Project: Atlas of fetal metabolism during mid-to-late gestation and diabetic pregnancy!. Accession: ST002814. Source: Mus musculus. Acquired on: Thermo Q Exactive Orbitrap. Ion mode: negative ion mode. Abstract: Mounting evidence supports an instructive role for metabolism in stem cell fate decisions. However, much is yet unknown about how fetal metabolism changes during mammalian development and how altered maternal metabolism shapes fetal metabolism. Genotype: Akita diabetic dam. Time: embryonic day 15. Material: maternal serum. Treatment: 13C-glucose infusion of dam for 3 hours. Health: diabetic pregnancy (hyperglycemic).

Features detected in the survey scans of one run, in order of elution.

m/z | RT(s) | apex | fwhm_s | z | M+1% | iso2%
626.6908 | 1018 | 2.0e5 | 30 | - | - | -
72.9849 | 1018 | 1.9e5 | 23 | - | - | -
116.9405 | 1018 | 1.9e5 | 33 | - | - | -
391.8168 | 1018 | 1.7e5 | 33 | - | - | -
72.9745 | 1018 | 1.7e5 | 26 | - | - | -
198.9792 | 1018 | 1.7e5 | 50 | - | - | -
610.7435 | 1018 | 1.7e5 | 30 | - | - | -
830.5746 | 1018 | 1.6e5 | 33 | - | - | -
280.8487 | 1018 | 1.6e5 | 50 | - | - | -
116.9663 | 1018 | 1.5e5 | 43 | - | - | -
362.8325 | 1018 | 1.4e5 | 26 | - | - | -
628.7156 | 1018 | 1.4e5 | 19 | - | - | -
100.9798 | 1018 | 1.3e5 | 43 | - | - | -
495.7611 | 1018 | 1.3e5 | 26 | - | - | -
285.8738 | 1018 | 1.2e5 | 30 | - | - | -
650.6979 | 1018 | 1.2e5 | 26 | - | - | -
710.6346 | 1018 | 1.1e5 | 26 | - | - | -
100.9630 | 1018 | 1.1e5 | 30 | - | - | -
271.8771 | 1018 | 1.1e5 | 36 | - | - | -
112.9605 | 1018 | 1.0e5 | 56 | - | - | -
341.8399 | 1018 | 9.5e4 | 30 | - | - | -
224.9206 | 1018 | 9.3e4 | 43 | - | - | -
298.8745 | 1018 | 8.7e4 | 50 | - | - | -
204.8915 | 1018 | 7.7e4 | 20 | - | - | -
832.5730 | 1018 | 7.4e4 | 33 | - | - | -
346.8584 | 1018 | 6.7e4 | 33 | - | - | -
200.9717 | 1018 | 6.1e4 | 47 | - | - | -
206.9161 | 1021 | 3.3e5 | 49 | - | - | -
138.9843 | 1021 | 2.5e5 | 23 | - | - | -
204.9021 | 1021 | 2.1e5 | 36 | - | - | -
220.9754 | 1021 | 2.0e5 | 26 | - | - | -
506.7516 | 1021 | 1.8e5 | 36 | - | - | -
456.7747 | 1021 | 1.8e5 | 30 | - | - | -
632.7254 | 1021 | 1.4e5 | 36 | - | - | -
180.9506 | 1021 | 1.4e5 | 46 | - | - | -
182.9971 | 1021 | 1.3e5 | 50 | - | - | -
260.8314 | 1021 | 1.2e5 | 20 | - | - | -
260.7672 | 1021 | 9.7e4 | 36 | - | - | -
792.6184 | 1021 | 9.7e4 | 30 | - | - | -
138.9470 | 1021 | 9.5e4 | 43 | - | - | -
147.9613 | 1021 | 8.5e4 | 14 | - | - | -
628.6899 | 1021 | 8.0e4 | 26 | - | - | -
146.9846 | 1025 | 2.6e5 | 24 | - | - | -
138.8974 | 1025 | 2.1e5 | 43 | - | - | -
106.9922 | 1025 | 1.8e5 | 24 | - | - | -
204.8359 | 1025 | 1.7e5 | 40 | - | - | -
456.8322 | 1025 | 1.4e5 | 14 | - | - | -
100.9874 | 1025 | 1.3e5 | 27 | - | - | -
138.9506 | 1025 | 9.8e4 | 40 | - | - | -
412.8303 | 1025 | 8.3e4 | 20 | - | - | -
134.9839 | 1025 | 7.1e4 | 34 | - | - | -
204.9315 | 1028 | 8.5e4 | 30 | - | - | -
168.9601 | 1028 | 7.5e4 | 17 | - | - | -
115.0150 | 1028 | 5.5e4 | 40 | - | - | -
182.9376 | 1031 | 1.7e5 | 34 | - | - | -
138.9355 | 1035 | 1.3e5 | 24 | - | - | -
216.9297 | 1035 | 1.3e5 | 50 | - | - | -
114.9786 | 1035 | 5.1e4 | 37 | - | - | -
138.9204 | 1038 | 2.5e5 | 53 | - | - | -
160.9713 | 1038 | 2.0e5 | 40 | - | - | -
116.9537 | 1042 | 4.1e5 | 50 | - | - | -
182.9356 | 1042 | 1.6e5 | 44 | - | - | -
201.9053 | 1042 | 8.4e4 | 23 | - | - | -
620.6444 | 1042 | 8.1e4 | 17 | - | - | -
718.6028 | 1042 | 7.6e4 | 24 | - | - | -
179.9092 | 1042 | 6.8e4 | 30 | - | - | -
802.5846 | 1042 | 6.6e4 | 17 | - | - | -
182.9089 | 1042 | 6.3e4 | 27 | - | - | -
362.8586 | 1042 | 6.1e4 | 23 | - | - | -
742.6471 | 1042 | 5.3e4 | 20 | - | - | -
154.9194 | 1042 | 5.3e4 | 30 | - | - | -
158.9101 | 1042 | 5.1e4 | 30 | - | - | -
74.9723 | 1042 | 5.1e4 | 20 | - | - | -
95.9738 | 1042 | 4.2e4 | 27 | - | - | -
199.9072 | 1045 | 4.6e5 | 30 | - | - | -
242.8938 | 1045 | 3.9e5 | 60 | - | - | -
558.7092 | 1045 | 2.7e5 | 24 | 1 | 15 | 49
596.6649 | 1045 | 2.4e5 | 24 | - | - | -
198.8726 | 1045 | 2.0e5 | 30 | - | - | -
658.6650 | 1045 | 1.9e5 | 23 | - | - | -
340.8115 | 1045 | 1.7e5 | 24 | - | - | -
154.8923 | 1045 | 1.6e5 | 30 | - | - | -
160.9415 | 1045 | 1.6e5 | 50 | - | - | -
498.7717 | 1045 | 1.5e5 | 27 | - | - | -
174.9226 | 1045 | 1.5e5 | 30 | - | - | -
154.9652 | 1045 | 1.4e5 | 20 | - | - | -
598.6628 | 1045 | 1.1e5 | 24 | - | - | -
154.9073 | 1045 | 1.1e5 | 20 | - | - | -
660.6629 | 1045 | 9.8e4 | 23 | - | - | -
638.6818 | 1045 | 9.8e4 | 27 | - | - | -
196.9245 | 1045 | 9.5e4 | 54 | - | - | -
239.8615 | 1045 | 9.5e4 | 23 | - | - | -
401.7821 | 1045 | 9.1e4 | 17 | - | - | -
154.9205 | 1045 | 8.6e4 | 23 | - | - | -
156.9182 | 1045 | 8.5e4 | 24 | - | - | -
392.7823 | 1045 | 7.9e4 | 23 | - | - | -
696.6207 | 1045 | 7.9e4 | 34 | - | - | -
296.8223 | 1045 | 7.7e4 | 23 | - | - | -
570.6990 | 1045 | 7.0e4 | 17 | - | - | -
202.9165 | 1045 | 6.9e4 | 44 | - | - | -
378.7678 | 1045 | 6.5e4 | 20 | - | - | -
552.6747 | 1045 | 6.4e4 | 20 | - | - | -
141.9531 | 1045 | 6.1e4 | 34 | - | - | -
740.5844 | 1045 | 5.9e4 | 27 | - | - | -
179.9280 | 1045 | 5.7e4 | 30 | - | - | -
818.5582 | 1045 | 5.6e4 | 20 | - | - | -
160.9759 | 1045 | 5.6e4 | 23 | - | - | -
720.6648 | 1045 | 5.5e4 | 27 | - | - | -
219.8809 | 1045 | 5.4e4 | 20 | - | - | -
176.9373 | 1045 | 5.4e4 | 47 | - | - | -
418.7604 | 1045 | 4.9e4 | 17 | - | - | -
521.7563 | 1045 | 4.7e4 | 17 | - | - | -
240.8623 | 1045 | 4.6e4 | 23 | - | - | -
550.7214 | 1045 | 4.5e4 | 23 | - | - | -
139.9555 | 1045 | 4.5e4 | 30 | - | - | -
704.6912 | 1045 | 4.3e4 | 17 | - | - | -
722.6643 | 1045 | 3.5e4 | 17 | - | - | -
474.7273 | 1048 | 4.5e5 | 27 | - | - | -
536.7271 | 1048 | 3.9e5 | 23 | - | - | -
430.7377 | 1048 | 2.6e5 | 23 | - | - | -
200.9078 | 1048 | 2.3e5 | 30 | - | - | -
512.6827 | 1048 | 2.1e5 | 34 | - | - | -
476.7253 | 1048 | 2.0e5 | 23 | - | - | -
160.9243 | 1048 | 1.9e5 | 54 | - | - | -
236.9575 | 1048 | 1.7e5 | 17 | - | - | -
538.7254 | 1048 | 1.7e5 | 23 | - | - | -
116.9757 | 1048 | 1.6e5 | 17 | - | - | -
236.8978 | 1048 | 1.6e5 | 23 | - | - | -
155.9171 | 1048 | 1.5e5 | 34 | - | - | -
160.9415 | 1048 | 1.5e5 | 27 | - | - | -
236.8177 | 1048 | 1.5e5 | 23 | - | - | -
636.6831 | 1048 | 1.5e5 | 30 | - | - | -
198.9134 | 1048 | 1.4e5 | 60 | - | - | -
574.6831 | 1048 | 1.3e5 | 37 | - | - | -
154.9086 | 1048 | 1.2e5 | 20 | - | - | -
432.7355 | 1048 | 1.1e5 | 23 | - | - | -
236.7657 | 1048 | 9.9e4 | 24 | - | - | -
634.6203 | 1048 | 9.5e4 | 30 | - | - | -
440.7679 | 1048 | 8.3e4 | 20 | - | - | -
598.7274 | 1048 | 8.1e4 | 27 | - | - | -
612.6389 | 1048 | 7.5e4 | 37 | - | - | -
576.6810 | 1048 | 7.1e4 | 34 | - | - | -
500.7701 | 1048 | 6.4e4 | 23 | - | - | -
676.6369 | 1048 | 5.9e4 | 30 | - | - | -
578.6852 | 1048 | 5.5e4 | 27 | - | - | -
582.7530 | 1048 | 5.2e4 | 20 | - | - | -
130.9736 | 1048 | 5.1e4 | 30 | - | - | -
210.8804 | 1048 | 4.6e4 | 20 | - | - | -
118.9906 | 1048 | 4.5e4 | 23 | - | - | -
780.6023 | 1048 | 4.3e4 | 30 | - | - | -
720.6014 | 1048 | 4.1e4 | 13 | - | - | -
116.9459 | 1052 | 3.8e5 | 17 | - | - | -
116.9250 | 1052 | 3.7e5 | 54 | - | - | -
160.9693 | 1052 | 2.2e5 | 23 | - | - | -
72.9751 | 1052 | 2.1e5 | 20 | - | - | -
154.9343 | 1052 | 1.6e5 | 30 | - | - | -
72.9618 | 1052 | 1.2e5 | 31 | - | - | -
198.8757 | 1052 | 1.2e5 | 34 | - | - | -
194.9478 | 1052 | 9.4e4 | 62 | - | - | -
72.9703 | 1052 | 8.8e4 | 20 | - | - | -
236.7614 | 1052 | 8.5e4 | 44 | - | - | -
139.9916 | 1052 | 4.5e4 | 27 | - | - | -
118.9699 | 1052 | 4.3e4 | 30 | - | - | -
95.9943 | 1052 | 3.9e4 | 27 | - | - | -
796.5781 | 1052 | 3.0e4 | 34 | - | - | -
232.9038 | 1055 | 1.1e5 | 44 | - | - | -
514.6809 | 1055 | 1.0e5 | 34 | - | - | -
150.9578 | 1055 | 6.0e4 | 48 | - | - | -
184.9865 | 1055 | 4.3e4 | 44 | - | - | -
314.8496 | 1055 | 4.1e4 | 59 | - | - | -
116.9907 | 1058 | 3.3e5 | 17 | - | - | -
198.9329 | 1058 | 1.7e5 | 23 | - | - | -
198.9765 | 1058 | 7.9e4 | 20 | - | - | -
266.0094 | 1058 | 4.4e4 | 38 | - | - | -
497.7400 | 1058 | 3.8e4 | 23 | - | - | -
586.6733 | 1058 | 2.8e4 | 20 | - | - | -
566.6960 | 1058 | 2.7e4 | 31 | - | - | -
689.6324 | 1058 | 2.6e4 | 17 | - | - | -
674.6387 | 1062 | 8.3e4 | 37 | - | - | -
608.6879 | 1062 | 3.0e4 | 27 | - | - | -
697.6198 | 1062 | 2.9e4 | 17 | - | - | -
116.9724 | 1069 | 2.2e5 | 21 | - | - | -
183.0301 | 1069 | 8.4e4 | 34 | - | - | -
160.9712 | 1069 | 7.4e4 | 18 | - | - | -
72.9756 | 1069 | 7.2e4 | 21 | - | - | -
116.9677 | 1069 | 4.9e4 | 34 | - | - | -
154.9361 | 1069 | 3.2e4 | 14 | - | - | -
160.9339 | 1069 | 2.1e4 | 24 | - | - | -
105.0362 | 1069 | 1.9e4 | 329 | - | - | -
116.9762 | 1072 | 5.9e4 | 21 | - | - | -
184.9887 | 1072 | 3.3e4 | 32 | - | - | -
182.9453 | 1072 | 3.3e4 | 18 | - | - | -
184.9510 | 1072 | 2.7e4 | 38 | - | - | -
182.9762 | 1072 | 2.2e4 | 122 | - | - | -
182.9544 | 1075 | 7.5e4 | 68 | - | - | -
720.6008 | 1075 | 2.6e4 | 21 | - | - | -
756.5579 | 1075 | 2.4e4 | 18 | - | - | -
125.9582 | 1075 | 1.6e4 | 36 | - | - | -
538.6994 | 1079 | 1.2e4 | 18 | - | - | -
182.9475 | 1083 | 3.0e4 | 36 | - | - | -
184.9514 | 1086 | 2.3e4 | 40 | - | - | -
664.6730 | 1086 | 2.2e4 | 29 | - | - | -
686.6551 | 1086 | 1.9e4 | 22 | - | - | -
396.7945 | 1086 | 1.9e4 | 36 | - | - | -
161.9431 | 1086 | 1.7e4 | 29 | - | - | -
522.7259 | 1086 | 1.5e4 | 25 | - | - | -
724.6101 | 1086 | 1.5e4 | 18 | - | - | -
526.7614 | 1086 | 1.3e4 | 29 | - | - | -
648.6983 | 1086 | 1.1e4 | 22 | - | - | -
380.8208 | 1090 | 2.8e4 | 33 | - | - | -
586.6987 | 1090 | 2.7e4 | 29 | - | - | -
370.8035 | 1090 | 1.9e4 | 29 | - | - | -
502.7591 | 1090 | 1.8e4 | 36 | - | - | -
470.7591 | 1090 | 1.7e4 | 18 | - | - | -
420.8129 | 1090 | 1.6e4 | 22 | - | - | -
492.7408 | 1090 | 1.5e4 | 25 | - | - | -
566.7158 | 1090 | 1.5e4 | 36 | - | - | -
272.8368 | 1090 | 1.4e4 | 32 | - | - | -
518.7334 | 1090 | 1.3e4 | 18 | - | - | -
506.7513 | 1090 | 1.2e4 | 32 | - | - | -
436.7868 | 1090 | 1.1e4 | 22 | - | - | -
324.8547 | 1093 | 2.2e4 | 43 | - | - | -
95.0031 | 1093 | 2.0e4 | 22 | - | - | -
117.9531 | 1093 | 1.9e4 | 40 | - | - | -
270.8476 | 1093 | 1.3e4 | 33 | - | - | -
269.8790 | 1093 | 1.2e4 | 33 | - | - | -
592.6987 | 1093 | 1.2e4 | 14 | - | - | -
598.7048 | 1093 | 1.1e4 | 25 | - | - | -
504.7547 | 1097 | 1.7e4 | 33 | - | - | -
360.8346 | 1097 | 1.5e4 | 40 | - | - | -
406.8221 | 1097 | 1.4e4 | 36 | - | - | -
692.6575 | 1097 | 1.1e4 | 18 | - | - | -
312.8289 | 1097 | 1.1e4 | 22 | - | - | -
138.9399 | 1101 | 4.8e5 | 58 | - | - | -
448.7880 | 1101 | 6.1e4 | 40 | - | - | -
426.8058 | 1101 | 3.5e4 | 40 | - | - | -
548.7431 | 1101 | 2.6e4 | 36 | - | - | -
364.8468 | 1101 | 2.6e4 | 33 | - | - | -
266.8917 | 1101 | 2.3e4 | 33 | - | - | -
496.7556 | 1101 | 1.9e4 | 40 | - | - | -
480.7808 | 1101 | 1.6e4 | 47 | - | - | -
190.8904 | 1101 | 1.5e4 | 43 | - | - | -
570.7240 | 1101 | 1.4e4 | 33 | - | - | -
232.8915 | 1101 | 1.3e4 | 29 | - | - | -
308.8477 | 1101 | 1.2e4 | 36 | - | - | -
512.7303 | 1101 | 1.2e4 | 18 | - | - | -
488.8055 | 1101 | 1.2e4 | 25 | - | - | -
269.0533 | 1101 | 1.1e4 | 22 | - | - | -
182.9905 | 1104 | 1.1e5 | 51 | - | - | -
183.0277 | 1104 | 1.0e5 | 33 | - | - | -
185.0260 | 1104 | 3.4e4 | 113 | - | - | -
256.8626 | 1104 | 2.0e4 | 40 | - | - | -
192.9144 | 1104 | 1.7e4 | 54 | - | - | -
354.8294 | 1104 | 1.7e4 | 43 | - | - | -
486.7830 | 1104 | 1.7e4 | 40 | - | - | -
343.9576 | 1104 | 1.5e4 | 32 | - | - | -
476.7677 | 1104 | 1.5e4 | 29 | - | - | -
306.8663 | 1104 | 1.5e4 | 43 | - | - | -
474.7746 | 1104 | 1.4e4 | 33 | - | - | -
368.8405 | 1104 | 1.3e4 | 33 | - | - | -
365.9653 | 1104 | 1.3e4 | 62 | - | - | -
387.9473 | 1104 | 1.3e4 | 33 | - | - | -
454.7859 | 1104 | 1.2e4 | 29 | - | - | -
532.7688 | 1104 | 1.1e4 | 47 | - | - | -
404.8392 | 1104 | 1.1e4 | 22 | - | - | -
348.8387 | 1104 | 1.1e4 | 29 | - | - | -
460.7942 | 1104 | 1.0e4 | 36 | - | - | -
326.8501 | 1108 | 1.7e5 | 54 | - | - | -
366.8425 | 1108 | 6.3e4 | 54 | - | - | -
182.9495 | 1108 | 2.4e4 | 69 | - | - | -
388.8502 | 1108 | 2.0e4 | 43 | - | - | -
332.8647 | 1108 | 2.0e4 | 72 | - | - | -
508.7618 | 1108 | 1.7e4 | 36 | - | - | -
482.7757 | 1108 | 1.4e4 | 22 | - | - | -
530.7425 | 1108 | 1.2e4 | 29 | - | - | -
236.9090 | 1108 | 1.1e4 | 69 | - | - | -
210.9248 | 1111 | 7.9e4 | 76 | - | - | -
216.9298 | 1111 | 7.6e4 | 61 | - | - | -
282.9019 | 1111 | 4.1e4 | 61 | - | - | -
184.8947 | 1111 | 2.5e4 | 36 | - | - | -
386.8247 | 1111 | 2.5e4 | 47 | - | - | -
408.8062 | 1111 | 2.4e4 | 54 | - | - | -
325.1829 | 1111 | 1.7e4 | 154 | - | - | -
470.8071 | 1111 | 1.7e4 | 51 | - | - | -
374.8191 | 1111 | 1.7e4 | 40 | - | - | -
296.8550 | 1111 | 1.6e4 | 50 | - | - | -
308.8812 | 1111 | 1.6e4 | 69 | - | - | -
488.7801 | 1111 | 1.2e4 | 33 | - | - | -
410.8318 | 1111 | 1.2e4 | 79 | - | - | -
270.8921 | 1115 | 9.5e4 | 111 | - | - | -
182.8983 | 1115 | 9.5e4 | 29 | - | - | -
182.9974 | 1115 | 3.0e4 | 47 | - | - | -
492.7885 | 1115 | 2.4e4 | 69 | - | - | -
458.8010 | 1115 | 2.1e4 | 69 | - | - | -
178.9326 | 1115 | 1.5e4 | 83 | - | - | -
272.8895 | 1115 | 1.1e4 | 72 | - | - | -
358.8454 | 1119 | 2.3e4 | 93 | - | - | -
187.9329 | 1119 | 1.6e4 | 76 | - | - | -
464.8076 | 1119 | 1.3e4 | 76 | - | - | -
349.9915 | 1119 | 1.2e4 | 130 | - | - | -
514.7694 | 1119 | 1.1e4 | 58 | - | - | -
244.9047 | 1122 | 2.4e5 | 97 | - | - | -
310.8763 | 1122 | 1.1e5 | 108 | - | - | -
350.8686 | 1122 | 4.8e4 | 97 | - | - | -
288.8946 | 1122 | 4.8e4 | 90 | - | - | -
432.8144 | 1122 | 3.7e4 | 54 | - | - | -
174.9165 | 1122 | 2.8e4 | 104 | - | - | -
292.8741 | 1122 | 2.4e4 | 101 | - | - | -
552.7548 | 1122 | 2.1e4 | 54 | - | - | -
246.9028 | 1122 | 1.8e4 | 97 | - | - | -
306.0019 | 1122 | 1.7e4 | 104 | - | - | -
409.9291 | 1122 | 1.1e4 | 40 | - | - | -
182.9798 | 1126 | 3.6e4 | 33 | - | - | -
250.9177 | 1126 | 3.3e4 | 79 | - | - | -
327.9837 | 1126 | 2.5e4 | 126 | - | - | -
182.9378 | 1129 | 8.4e4 | 54 | - | - | -
330.8584 | 1129 | 4.7e4 | 162 | - | - | -
184.9343 | 1129 | 3.1e4 | 32 | - | - | -
476.8151 | 1129 | 2.3e4 | 155 | - | - | -
416.8412 | 1129 | 2.0e4 | 112 | - | - | -
101.9793 | 1129 | 1.8e4 | 169 | - | - | -
280.8813 | 1129 | 1.5e4 | 97 | - | - | -
312.8739 | 1129 | 1.0e4 | 130 | - | - | -
370.8507 | 1133 | 6.2e4 | 187 | 1 | 21 | -
392.8330 | 1133 | 3.9e4 | 173 | - | - | -
146.9644 | 1133 | 1.9e4 | 186 | - | - | -
393.9551 | 1133 | 1.8e4 | 104 | - | - | -
287.9916 | 1133 | 1.7e4 | 86 | - | - | -
558.7620 | 1133 | 1.2e4 | 79 | - | - | -
120.0109 | 1133 | 1.1e4 | 298 | - | - | -
382.8616 | 1133 | 1.1e4 | 93 | - | - | -
536.7807 | 1137 | 2.4e4 | 197 | - | - | -
442.8280 | 1137 | 2.1e4 | 144 | - | - | -
310.8843 | 1137 | 1.8e4 | 130 | - | - | -
498.7964 | 1137 | 1.5e4 | 108 | - | - | -
172.9274 | 1137 | 1.2e4 | 140 | - | - | -
371.9733 | 1137 | 1.2e4 | 126 | - | - | -
240.8887 | 1140 | 2.8e4 | 93 | - | - | -
430.8166 | 1140 | 2.3e4 | 204 | - | - | -
348.8694 | 1140 | 1.6e4 | 253 | - | - | -
394.8313 | 1140 | 1.2e4 | 126 | - | - | -
270.9045 | 1140 | 1.1e4 | 246 | - | - | -
184.9886 | 1144 | 3.3e4 | 40 | - | - | -
452.7977 | 1144 | 1.6e4 | 130 | - | - | -
118.0074 | 1148 | 1.4e4 | 278 | - | - | -
116.9269 | 1151 | 8.0e4 | 297 | - | - | -
352.8400 | 1151 | 2.7e4 | 144 | - | - | -
331.8585 | 1155 | 1.1e4 | 61 | - | - | -
400.8661 | 1173 | 1.1e4 | 115 | - | - | -
182.9546 | 1176 | 7.3e4 | 165 | - | - | -
182.9558 | 1176 | 7.1e4 | 79 | - | - | -
154.9457 | 1176 | 4.2e4 | 133 | - | - | -
194.9045 | 1176 | 4.2e4 | 250 | - | - | -
182.9788 | 1180 | 3.5e4 | 18 | - | - | -
454.8337 | 1180 | 2.3e4 | 215 | - | - | -
297.1517 | 1180 | 1.2e4 | 97 | - | - | -
264.9073 | 1180 | 1.2e4 | 248 | - | - | -
182.8965 | 1183 | 9.3e4 | 18 | - | - | -
182.9384 | 1183 | 6.8e4 | 25 | - | - | -
342.8713 | 1187 | 2.2e4 | 252 | - | - | -
397.8352 | 1187 | 1.3e4 | 154 | - | - | -
224.9145 | 1191 | 2.9e4 | 248 | - | - | -
320.8895 | 1191 | 2.4e4 | 235 | - | - | -
337.8655 | 1191 | 1.2e4 | 243 | - | - | -
338.9001 | 1194 | 1.1e4 | 224 | - | - | -
182.8985 | 1198 | 8.4e4 | 14 | - | - | -
200.9560 | 1198 | 8.4e4 | 249 | - | - | -
184.8945 | 1198 | 2.7e4 | 14 | - | - | -
184.9512 | 1198 | 2.5e4 | 236 | - | - | -
95.0034 | 1198 | 2.3e4 | 79 | - | - | -
291.0823 | 1198 | 1.2e4 | 256 | - | - | -
178.9018 | 1198 | 1.1e4 | 207 | - | - | -
182.9910 | 1201 | 9.9e4 | 22 | - | - | -
185.0278 | 1201 | 2.8e4 | 29 | - | - | -
136.9605 | 1201 | 1.6e4 | 258 | - | - | -
171.9587 | 1205 | 2.1e4 | 276 | - | - | -
234.9436 | 1209 | 5.1e4 | 242 | - | - | -
266.9281 | 1209 | 2.9e4 | 253 | - | - | -
94.9818 | 1209 | 1.7e4 | 36 | - | - | -
378.8567 | 1212 | 1.2e4 | 223 | - | - | -
532.8507 | 1212 | 1.2e4 | 202 | - | - | -
182.8958 | 1216 | 9.3e4 | 51 | - | - | -
420.8478 | 1216 | 2.0e4 | 158 | - | - | -
375.8548 | 1216 | 1.4e4 | 114 | - | - | -
158.9424 | 1219 | 3.7e4 | 251 | - | - | -
316.8910 | 1219 | 2.2e4 | 263 | - | - | -
318.8563 | 1219 | 1.2e4 | 169 | - | - | -
101.0592 | 1223 | 3.2e5 | 61 | - | - | -
194.9510 | 1223 | 2.0e5 | 245 | - | - | -
182.9877 | 1223 | 9.8e4 | 133 | - | - | -
460.8408 | 1223 | 2.0e4 | 248 | - | - | -
386.8453 | 1223 | 1.4e4 | 234 | - | - | -
182.9453 | 1227 | 2.5e4 | 50 | - | - | -
355.8765 | 1227 | 2.3e4 | 247 | - | - | -
260.9224 | 1227 | 2.2e4 | 245 | - | - | -
274.9175 | 1227 | 1.2e4 | 231 | - | - | -
182.9374 | 1230 | 9.0e4 | 29 | - | - | -
182.9784 | 1230 | 3.1e4 | 32 | - | - | -
256.9012 | 1230 | 2.5e4 | 288 | - | - | -
103.9973 | 1230 | 2.1e4 | 282 | - | - | -
